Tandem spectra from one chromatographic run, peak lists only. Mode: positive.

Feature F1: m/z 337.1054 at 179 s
very strong at m/z 337.1044.
strong at m/z 335.1825.
weak at m/z 127.0661 130.9987 133.0947 153.0893 181.0531 259.1013 304.1438 317.1839.

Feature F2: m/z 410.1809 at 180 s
very strong at m/z 410.1802.
medium at m/z 408.2048.
weak at m/z 155.1018 207.0564 210.0771 245.1181 335.1364 363.1531 373.2373 392.1755.

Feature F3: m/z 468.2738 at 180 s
very strong at m/z 89.0518 103.0708 133.0805 147.0967 151.0833 173.0960 177.1122 195.1083 465.2391.
strong at m/z 188.1023.

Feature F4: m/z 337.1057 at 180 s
very strong at m/z 337.1040.
strong at m/z 335.1814.
weak at m/z 99.0402 171.0691 211.0828 221.0759 242.0987 249.1319 257.0883 279.1621.

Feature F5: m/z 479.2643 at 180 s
very strong at m/z 479.2663.
medium at m/z 476.2579 476.7565 477.2471.
weak at m/z 166.0869 173.0943 177.1113 210.1197 239.1357 267.1559.

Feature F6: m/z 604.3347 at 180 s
very strong at m/z 604.3339.
strong at m/z 89.0533 133.0841 177.1108.
medium at m/z 155.0935 221.1418 265.1639 291.1517 365.1392 601.8558.

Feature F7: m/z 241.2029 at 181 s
very strong at m/z 241.2031.
medium at m/z 123.1131.
weak at m/z 81.0667 123.0837 124.1154 140.1385 163.1385 207.0935 223.1381 225.1507.

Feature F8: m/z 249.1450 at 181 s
very strong at m/z 249.1448.
medium at m/z 123.1128 139.1083 159.1170 188.0679 239.1036.
weak at m/z 85.0594 152.0760 165.0434 227.1121.

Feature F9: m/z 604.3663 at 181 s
very strong at m/z 133.0789 177.1094 221.1356 277.0992 283.1646.
strong at m/z 89.0539 199.1270 293.1649 365.1412 367.1256.

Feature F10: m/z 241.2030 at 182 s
very strong at m/z 241.2031.
medium at m/z 123.1121.
weak at m/z 81.0638 95.0820 124.1165 140.1403 222.0841 225.1007 225.1477 233.1084.

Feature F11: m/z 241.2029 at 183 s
very strong at m/z 241.2024.
medium at m/z 123.1123 140.1402.
weak at m/z 81.0638 84.0749 121.0974 185.1177 187.0754 189.0834 203.1261.

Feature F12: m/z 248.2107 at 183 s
very strong at m/z 248.2109.
strong at m/z 129.0472.
medium at m/z 101.0595 123.1118 124.1206 201.0723.
weak at m/z 207.1813 211.0898 216.1025 225.0804.

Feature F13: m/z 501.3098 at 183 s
very strong at m/z 89.0540 103.0731 133.0829 177.1102.
strong at m/z 102.0626 144.0715 146.0905 147.0975 199.1227 499.2066.

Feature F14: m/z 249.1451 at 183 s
very strong at m/z 249.1457.
weak at m/z 123.1113 125.0944 140.1389 189.0532 197.0138 199.0552 216.1331 232.0839 233.0267.

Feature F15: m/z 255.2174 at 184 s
very strong at m/z 255.2211.
medium at m/z 121.0596 123.1133 151.0743 169.0803 195.1417 204.0455 237.1432 243.1066.
weak at m/z 195.0493.

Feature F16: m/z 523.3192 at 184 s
very strong at m/z 89.0549 133.0830 177.1090.
strong at m/z 103.0721 124.0760 147.0982 155.0956 221.1354 521.2692 521.2977.

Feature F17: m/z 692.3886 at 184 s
very strong at m/z 692.3877.
medium at m/z 133.0829 177.1123 297.1832 349.1661 351.2115 367.2107 369.2155 395.1949 690.4146.

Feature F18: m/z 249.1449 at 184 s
very strong at m/z 249.1457.
weak at m/z 97.0624 129.0491 135.0405 141.0623 171.1139 183.0627 207.0518 215.0207 230.1087.

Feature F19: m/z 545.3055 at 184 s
very strong at m/z 337.1047 545.3048.
strong at m/z 177.1105.
medium at m/z 89.0539 102.0648 103.0703 133.0839 155.0988 233.0778 543.3249.

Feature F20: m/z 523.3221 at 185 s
very strong at m/z 133.0823 221.1394 521.2750.
strong at m/z 89.0545 103.0679 124.0741 147.1022 155.0998 177.1088 337.0995.

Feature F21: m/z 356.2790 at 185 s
very strong at m/z 356.2794.
medium at m/z 107.0801 123.1098 125.0910 153.0883 178.0819 226.0522 235.0780 354.1633 354.2011.

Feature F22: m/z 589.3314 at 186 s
very strong at m/z 589.3298.
strong at m/z 365.1364.
medium at m/z 103.0689 133.0819 151.0793 177.1100 221.1369 249.1482 586.8440 587.3542.

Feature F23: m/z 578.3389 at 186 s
very strong at m/z 89.0535 151.0780 267.1564 337.1010 365.1389 575.3260.
strong at m/z 103.0694 133.0830 232.1304 366.1410.

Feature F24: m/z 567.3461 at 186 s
very strong at m/z 565.2993 565.3303.
strong at m/z 103.0685 133.0855 177.1040 243.1502 337.1041 338.1099 339.1093 565.3778.

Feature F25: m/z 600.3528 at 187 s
very strong at m/z 133.0830 597.3561.
strong at m/z 103.0716 147.0976 151.0807 173.0941 177.1120 188.1035 195.1101 597.3170.

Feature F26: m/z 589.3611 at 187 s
very strong at m/z 89.0544 133.0827 365.1375.
strong at m/z 103.0722 155.0984 162.1029 177.1085 228.1426 337.1056 587.2535.

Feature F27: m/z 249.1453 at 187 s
very strong at m/z 249.1441.
weak at m/z 137.0903 179.0776 204.0952 218.0963 230.1596 231.1036 232.1331 236.1126 247.1280.

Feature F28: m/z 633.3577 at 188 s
very strong at m/z 633.3569.
strong at m/z 630.8776.
medium at m/z 133.0796 177.1107 321.1313 337.1046 407.2064 586.2401 612.4905 630.3453.

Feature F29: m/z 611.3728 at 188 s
very strong at m/z 177.1120 609.3205.
strong at m/z 105.0836 155.0970 184.1102 210.1166 341.2074 365.1372 381.1605 608.8439.

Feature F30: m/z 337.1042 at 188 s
very strong at m/z 337.1038.
medium at m/z 335.1470 335.1803.
weak at m/z 143.1073 165.0862 220.0653 222.0747 246.1138 290.1674 301.1419.

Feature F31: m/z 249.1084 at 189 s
very strong at m/z 249.1083.
weak at m/z 115.0778 123.0746 127.0679 159.0666 178.0736 232.0866 232.1560 236.1190 247.1144.

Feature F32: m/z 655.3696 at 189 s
very strong at m/z 337.1017 655.3701.
strong at m/z 338.1062 652.3092 653.3876.
medium at m/z 331.1927 339.1765 652.3475 652.8772 653.3219.

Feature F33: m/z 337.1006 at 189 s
very strong at m/z 337.1047.
medium at m/z 335.1824.
weak at m/z 99.0715 178.0647 239.0936 265.1425 273.1693 290.1011 335.1490 335.2369.

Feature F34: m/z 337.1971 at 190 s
very strong at m/z 337.1993.
strong at m/z 335.1832.
medium at m/z 335.2214.
weak at m/z 125.0916 137.0554 151.1085 197.0753 267.1653 277.1151 335.6681.

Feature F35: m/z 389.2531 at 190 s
very strong at m/z 389.2497.
medium at m/z 333.1595 369.1899.
weak at m/z 231.1187 233.1158 259.1340 287.0616 346.2523 358.1522 387.1432.

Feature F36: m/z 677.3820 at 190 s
very strong at m/z 365.1356.
strong at m/z 337.1107 677.3799.
medium at m/z 338.1079 351.2153 365.1845 366.1375 367.2101 674.9142 675.3332.

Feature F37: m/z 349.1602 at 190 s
very strong at m/z 349.1635.
medium at m/z 347.1794.
weak at m/z 123.0757 165.1255 171.0998 181.0492 189.1089 195.0976 251.0940 347.1395.

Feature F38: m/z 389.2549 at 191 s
very strong at m/z 175.0912 233.0601 257.1165 351.2213 357.2256 387.2038 387.2289.
strong at m/z 167.1029 244.1221 303.0724.

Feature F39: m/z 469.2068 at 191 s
very strong at m/z 467.2652 469.2045.
medium at m/z 146.0891 166.0863 177.0850 245.1186 261.1102 265.1443 279.1598 281.8982.

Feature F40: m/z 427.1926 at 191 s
very strong at m/z 427.1930.
strong at m/z 425.2084.
medium at m/z 141.0868 159.1135 165.0807 267.1232 277.1496 285.0247 331.1889 425.2466.

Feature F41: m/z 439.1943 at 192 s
very strong at m/z 437.2464 437.2844 439.1942.
strong at m/z 233.0760.
medium at m/z 144.0610 231.1164 334.1000 369.1870 436.2387 437.1549.

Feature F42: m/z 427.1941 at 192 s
very strong at m/z 427.1935.
strong at m/z 425.2549.
medium at m/z 149.0557 386.2261 393.2671 409.2139 417.1870 425.2107.
weak at m/z 153.0895 263.1257.

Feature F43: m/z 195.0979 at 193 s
very strong at m/z 195.0971.
medium at m/z 107.0788 134.8662 151.0989 177.1203 191.0137.
weak at m/z 159.1113.

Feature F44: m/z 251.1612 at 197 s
very strong at m/z 251.1613.
medium at m/z 222.0937.
weak at m/z 127.1058 133.1002 185.0140 229.0972 230.1138 233.1577 245.0613 247.0774.

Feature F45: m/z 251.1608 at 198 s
very strong at m/z 251.1600.
medium at m/z 109.0240 229.1097 233.1509.
weak at m/z 81.0646 128.0567 155.0708 174.0623 179.0868 235.1878.

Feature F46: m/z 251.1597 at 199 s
very strong at m/z 251.1602.
medium at m/z 105.0270 143.1041 174.1370 179.0119 233.1005 235.1684 249.0535.
weak at m/z 221.1132 228.1019.

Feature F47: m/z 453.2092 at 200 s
very strong at m/z 451.2659 453.2122.
strong at m/z 335.1846.
medium at m/z 153.0878 209.0778 223.1322 251.1669 451.1988.
weak at m/z 377.1950 393.2063.

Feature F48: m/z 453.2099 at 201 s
very strong at m/z 453.2095.
strong at m/z 451.2679.
medium at m/z 335.1827 393.2227.
weak at m/z 149.0905 209.0786 251.1234 357.1996 434.2604 450.2558.

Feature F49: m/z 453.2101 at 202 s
very strong at m/z 451.2652 453.2098.
medium at m/z 309.1690 335.1853 336.1916 393.2321.
weak at m/z 207.1395 225.0833 261.1096 377.1965.

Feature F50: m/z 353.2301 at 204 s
very strong at m/z 353.2294.
medium at m/z 235.1317 351.2132.
weak at m/z 111.0813 145.0613 145.1015 219.1415 258.0812 277.1855 333.1948.

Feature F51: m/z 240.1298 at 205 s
very strong at m/z 163.0726.
medium at m/z 105.0286 117.0863 164.0755.
weak at m/z 123.0400.

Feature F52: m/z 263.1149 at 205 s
very strong at m/z 261.1087.
strong at m/z 263.1140.

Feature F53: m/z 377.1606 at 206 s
very strong at m/z 258.1004.
weak at m/z 160.9878 197.0165 197.0804 206.0868 259.1030 260.0993 295.0831.

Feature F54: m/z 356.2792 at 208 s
very strong at m/z 356.2821.
strong at m/z 235.1327.
medium at m/z 163.0733 221.1201 223.0958 243.0845 291.2352 297.1625 323.7227 354.2002.

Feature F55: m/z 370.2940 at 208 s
very strong at m/z 370.2971.
medium at m/z 153.0884 171.1007 199.1389 251.1254 273.1615 300.1772 335.1617 352.1673 368.2484.

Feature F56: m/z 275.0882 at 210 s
very strong at m/z 275.0862.
medium at m/z 193.0970 230.1157 257.1749 273.1689.
weak at m/z 170.9926 179.1083 213.9284 256.1286 259.1538.

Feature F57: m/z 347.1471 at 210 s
very strong at m/z 347.1477.
medium at m/z 135.0798 260.1172 291.1515 291.2117 309.2090 339.2981 345.1398 345.1683 345.1962.

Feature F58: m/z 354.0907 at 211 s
very strong at m/z 352.2160 354.0901.
strong at m/z 169.0861.
medium at m/z 106.9996 163.0739 184.9990 197.0072 235.1260 319.1888 335.2529.

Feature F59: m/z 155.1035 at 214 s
very strong at m/z 109.0966.
strong at m/z 137.0911 155.1028.
medium at m/z 95.0437 95.0792.
weak at m/z 99.0378 109.0607 119.0768 127.1117 137.0638.

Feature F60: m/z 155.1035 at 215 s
very strong at m/z 109.0965.
strong at m/z 137.0927 155.1031.
medium at m/z 95.0805.
weak at m/z 95.0440 110.1002 113.9615.

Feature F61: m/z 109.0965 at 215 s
very strong at m/z 109.0951.
strong at m/z 81.0626.
medium at m/z 98.5065.

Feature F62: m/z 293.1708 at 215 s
very strong at m/z 123.0374 235.1310 293.1736.
strong at m/z 183.0963.
medium at m/z 109.0669 109.1048 177.0836 195.1433 234.1254 273.1853.

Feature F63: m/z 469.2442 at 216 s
very strong at m/z 469.2382.
strong at m/z 233.0734 261.1107 466.2513 467.2258 467.2559.
medium at m/z 151.0732 267.1550 293.1333 433.2616.

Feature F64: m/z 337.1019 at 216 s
very strong at m/z 337.1038.
medium at m/z 335.1808.
weak at m/z 191.1099 207.0722 207.1104 227.1223 236.0947 263.2028 321.1992 335.2154.

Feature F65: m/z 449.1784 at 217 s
very strong at m/z 449.1764.
medium at m/z 133.0606 227.1279 228.1314 241.1414 245.1376 429.2468 447.2304 447.2752.
weak at m/z 259.1569.

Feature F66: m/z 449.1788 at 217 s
very strong at m/z 449.1791.
medium at m/z 227.1262 241.1427 429.2493 447.2401 447.2679.
weak at m/z 133.0615 245.1333 411.2347 430.2504.

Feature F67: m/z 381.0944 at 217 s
very strong at m/z 381.0954.
strong at m/z 379.2043.
medium at m/z 149.0565 153.0490 168.0825 233.0778 347.1838 361.2030 365.2369 379.2470.

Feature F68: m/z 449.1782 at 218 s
very strong at m/z 449.1772.
medium at m/z 429.2466 447.2382.
weak at m/z 89.0527 193.1239 227.1287 291.1528 333.0972 411.2396 433.2878.

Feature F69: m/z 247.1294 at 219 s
very strong at m/z 247.1311.
medium at m/z 153.0921 178.9977 184.0854 191.1041 222.1143 225.1100 227.0606 227.1074 229.1353.

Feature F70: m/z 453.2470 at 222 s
very strong at m/z 453.2467.
strong at m/z 451.2725.
medium at m/z 197.1149 215.1417 433.2304 435.3069 450.1882 450.2744 451.1329.
weak at m/z 261.1114.

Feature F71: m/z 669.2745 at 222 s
very strong at m/z 669.2693.
strong at m/z 353.1015 609.2505.
medium at m/z 337.1080 344.1823 353.1942 354.1015 610.2497 667.3142 667.3679.

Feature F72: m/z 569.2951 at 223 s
very strong at m/z 569.2916.
medium at m/z 337.1064 566.3746 567.2764 567.3123 567.3564.
weak at m/z 209.1468 251.1216 331.1511 566.2967.

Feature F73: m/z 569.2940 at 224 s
very strong at m/z 569.2963.
strong at m/z 567.3162.
medium at m/z 149.0593 381.1845 535.3186 566.2953 566.3708 567.2233 567.3745.
weak at m/z 335.2169.

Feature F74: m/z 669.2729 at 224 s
very strong at m/z 337.1040 353.0995 669.2728.
strong at m/z 609.2515.
medium at m/z 337.1968 338.1074 354.1010 549.2327 666.4460 667.3348.

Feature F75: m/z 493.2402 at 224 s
very strong at m/z 493.2412.
strong at m/z 491.2591.
medium at m/z 153.0929 261.1062 279.1567 350.1043 371.1929 475.2692 490.2393 491.3060.

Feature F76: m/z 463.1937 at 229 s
very strong at m/z 463.1926.
medium at m/z 280.2607 341.1625 460.3301 461.2510 461.2839.
weak at m/z 281.2605 348.1264 461.1884 461.3257.

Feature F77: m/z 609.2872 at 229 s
very strong at m/z 609.2846.
medium at m/z 247.1273 337.1039 365.1336 489.2062 539.2825 549.2323 606.3350 607.2709 607.3179.

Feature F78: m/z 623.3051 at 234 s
very strong at m/z 623.3038.
strong at m/z 540.0067.
medium at m/z 435.1993 477.9843 558.0174 621.3455 621.4202.
weak at m/z 437.2131 475.9957 621.2849.

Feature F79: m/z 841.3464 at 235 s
very strong at m/z 841.3464.
medium at m/z 721.3034 781.3281 782.3271.
weak at m/z 339.1937 541.2319 601.2609 722.3151 783.3301 838.4206.

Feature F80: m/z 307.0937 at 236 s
very strong at m/z 307.0950.
medium at m/z 199.0727 224.0592 227.0561 236.0975 245.0659 246.0903 263.0719 289.1760 305.1736.

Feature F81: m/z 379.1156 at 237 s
very strong at m/z 379.1147.
medium at m/z 377.1939 377.2305.
weak at m/z 163.0742 199.1068 247.1327 325.1451 360.1711 361.1821 361.2339.

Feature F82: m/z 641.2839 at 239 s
very strong at m/z 641.2852.
strong at m/z 227.1277 453.1762.
medium at m/z 245.0689 301.0976 415.1618 471.1844 638.3210 639.3443.
weak at m/z 455.2285.

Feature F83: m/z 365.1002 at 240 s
very strong at m/z 180.9894 211.0907 363.1699.
strong at m/z 153.0969 159.0796 243.0945 319.1436 319.7223 363.2190 363.2470.

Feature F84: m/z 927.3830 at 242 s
very strong at m/z 927.3832.
medium at m/z 268.2618 807.3338 867.3607 868.3625.
weak at m/z 365.2027 371.3242 437.1785 687.3041 747.3085.

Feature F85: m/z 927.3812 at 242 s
very strong at m/z 927.3813.
medium at m/z 867.3644.
weak at m/z 268.2601 365.2136 371.3245 747.3160 807.3436 808.3362 868.3742 925.4960.

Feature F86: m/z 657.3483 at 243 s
very strong at m/z 227.1259 415.2354 469.2419.
strong at m/z 171.1028 397.2213 451.2357 470.2502 639.3295 655.3757.
medium at m/z 621.3334.

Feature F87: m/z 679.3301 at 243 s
very strong at m/z 365.1355 679.3277.
strong at m/z 337.1032 677.4340.
medium at m/z 335.2207 338.1077 365.2250 366.1373 367.1723 677.3843.

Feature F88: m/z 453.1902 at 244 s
very strong at m/z 453.1880.
strong at m/z 451.2675.
medium at m/z 97.0951 217.1264 293.1817 295.1518 324.6559 419.3096 433.2600 451.3005.

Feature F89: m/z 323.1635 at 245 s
very strong at m/z 323.1653.
strong at m/z 176.0805.
medium at m/z 133.0614 151.0720 161.0555 177.0874 178.0903 185.0959 189.0925 321.2025.

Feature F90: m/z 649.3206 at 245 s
very strong at m/z 335.2198 337.1020 649.3206.
medium at m/z 333.2069 336.2224 337.2343 338.1072.
weak at m/z 334.2055 461.2038 647.3563.

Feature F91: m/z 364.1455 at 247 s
very strong at m/z 154.9333 195.0982 341.1331 362.1963.
strong at m/z 189.1050 203.1564 217.1440 249.1055 360.1338 362.2689.

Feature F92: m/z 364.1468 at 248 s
very strong at m/z 136.9176 249.1437 341.1275 344.2575.
strong at m/z 127.0823 239.1445 243.0959 347.2272 359.1450 362.2370.

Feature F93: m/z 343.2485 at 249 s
very strong at m/z 163.0711 343.2500.
strong at m/z 105.0275 227.1273.
medium at m/z 97.0977 125.0927 157.0864 179.1090 341.1369 341.1991.

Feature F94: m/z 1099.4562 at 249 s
very strong at m/z 1099.4579.
medium at m/z 1039.4340.
weak at m/z 279.1813 417.2387 859.3687 919.3777 958.4705 979.4041 980.4053 1040.4479.

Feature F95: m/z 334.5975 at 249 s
very strong at m/z 149.0566.
strong at m/z 150.0600.
medium at m/z 105.0285 197.0094 215.0236 267.0505 285.0635.
weak at m/z 160.9871 178.9988 249.0437.

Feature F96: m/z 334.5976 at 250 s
very strong at m/z 149.0565.
strong at m/z 105.0282 150.0595.
medium at m/z 178.9998 215.0206.
weak at m/z 151.0621 160.9883 197.0090 267.0510 285.0636.

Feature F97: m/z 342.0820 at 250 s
very strong at m/z 105.0290 149.0568 283.0257.
medium at m/z 163.0739 220.9877 238.9995 265.0125 284.0293 340.1121 342.0829.

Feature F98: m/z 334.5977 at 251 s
very strong at m/z 149.0567.
strong at m/z 105.0295 150.0602.
medium at m/z 160.9877 178.9983 197.0085.
weak at m/z 106.0331 215.0234 267.0526 285.0659.

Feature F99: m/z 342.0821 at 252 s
very strong at m/z 105.0287 149.0559 163.0734 283.0269.
strong at m/z 265.0159.
medium at m/z 150.0602 284.0310 285.0308 340.1161 342.0813.

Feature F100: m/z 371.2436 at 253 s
very strong at m/z 371.2419.
medium at m/z 125.0921 127.1092 149.0578 171.1012 189.1091 356.2103.
weak at m/z 227.1273 268.2608 357.2189.

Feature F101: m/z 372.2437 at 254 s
very strong at m/z 372.2441.
medium at m/z 149.0538 356.2112.
weak at m/z 125.0887 127.1085 171.1004 189.1076 227.1297 328.0022 357.2117.

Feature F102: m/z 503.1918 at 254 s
very strong at m/z 149.0566.
strong at m/z 193.0839.
medium at m/z 105.0284 150.0594 293.0982 337.1269 501.3245.
weak at m/z 151.0645 501.2890.

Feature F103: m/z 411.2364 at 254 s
very strong at m/z 411.2349.
medium at m/z 171.1213 227.1926 229.1411 253.0912 335.2154 375.2798 409.2466 409.2820 409.3467.

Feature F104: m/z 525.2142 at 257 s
very strong at m/z 525.2108.
medium at m/z 261.1066 267.1587 409.1289 523.3266.
weak at m/z 305.1085 349.2032 365.1941 403.1756 505.3552.

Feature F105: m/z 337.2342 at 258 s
very strong at m/z 337.2348.
strong at m/z 335.2183.

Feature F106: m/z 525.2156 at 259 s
very strong at m/z 525.2081.
medium at m/z 251.1246 305.1002 523.2838 523.3276.
weak at m/z 85.0591 295.2189 409.1186 489.3589 508.3859.

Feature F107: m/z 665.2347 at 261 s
very strong at m/z 337.1042 351.1201.
medium at m/z 338.1106 352.1210 663.3409 663.4333.
weak at m/z 339.1165 353.1289 368.1869 435.2299.

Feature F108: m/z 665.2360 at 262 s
very strong at m/z 337.1031 351.1185.
strong at m/z 338.1082 352.1227.
medium at m/z 663.4310.
weak at m/z 335.1655 339.1115 351.2051 353.1241 662.8878.

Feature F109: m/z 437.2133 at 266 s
very strong at m/z 437.2134.
medium at m/z 125.0519 189.1664 277.1146 292.1984 309.1048 338.2184 408.2221 421.2635 435.2581.

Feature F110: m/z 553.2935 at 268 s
very strong at m/z 551.3203 553.2985.
strong at m/z 550.3989 551.2800.
medium at m/z 151.1034 185.1245 195.1004 211.1063 550.2899 550.3561.

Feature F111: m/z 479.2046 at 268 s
very strong at m/z 479.2024.
medium at m/z 189.0787 189.1071 210.1150 289.1780 310.1118 443.2847 461.2878 477.2865 477.3140.

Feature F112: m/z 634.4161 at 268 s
very strong at m/z 365.1353.
strong at m/z 366.1411 454.3535.
medium at m/z 154.0841 437.3441 455.3575 472.3641 631.3562 632.3758 632.8803.

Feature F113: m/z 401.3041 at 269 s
very strong at m/z 163.0677 296.2928.
strong at m/z 383.2913 399.2542.
medium at m/z 273.1833 297.2899 343.1198 383.3217 384.2923 399.3069.

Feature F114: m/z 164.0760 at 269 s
very strong at m/z 105.0286.
strong at m/z 164.0763.
medium at m/z 106.0323.
weak at m/z 77.0140 91.0479.

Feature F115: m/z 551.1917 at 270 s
very strong at m/z 149.0567.
strong at m/z 193.0840.
medium at m/z 150.0598 341.1014 548.3724 549.3405.
weak at m/z 105.0292 163.0736 194.0897 385.1300.

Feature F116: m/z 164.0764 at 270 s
very strong at m/z 105.0291.
strong at m/z 164.0782.
medium at m/z 105.0760 106.0336.
weak at m/z 107.0642 107.0825 145.0562.

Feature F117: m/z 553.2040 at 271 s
very strong at m/z 553.2040.
medium at m/z 149.0562 333.0922 551.3235.
weak at m/z 124.0759 193.0835 227.1994 334.0973 551.5713 551.6495.

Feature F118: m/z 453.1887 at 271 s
very strong at m/z 453.1887.
weak at m/z 145.1232 173.1298 191.1749 217.0981 317.1980 319.2205 331.1555 331.2104 347.1820.

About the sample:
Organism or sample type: Homo sapiens
MS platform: maXis
Clinical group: healthy
Material: skin
Title: DrugMetabolism
MassIVE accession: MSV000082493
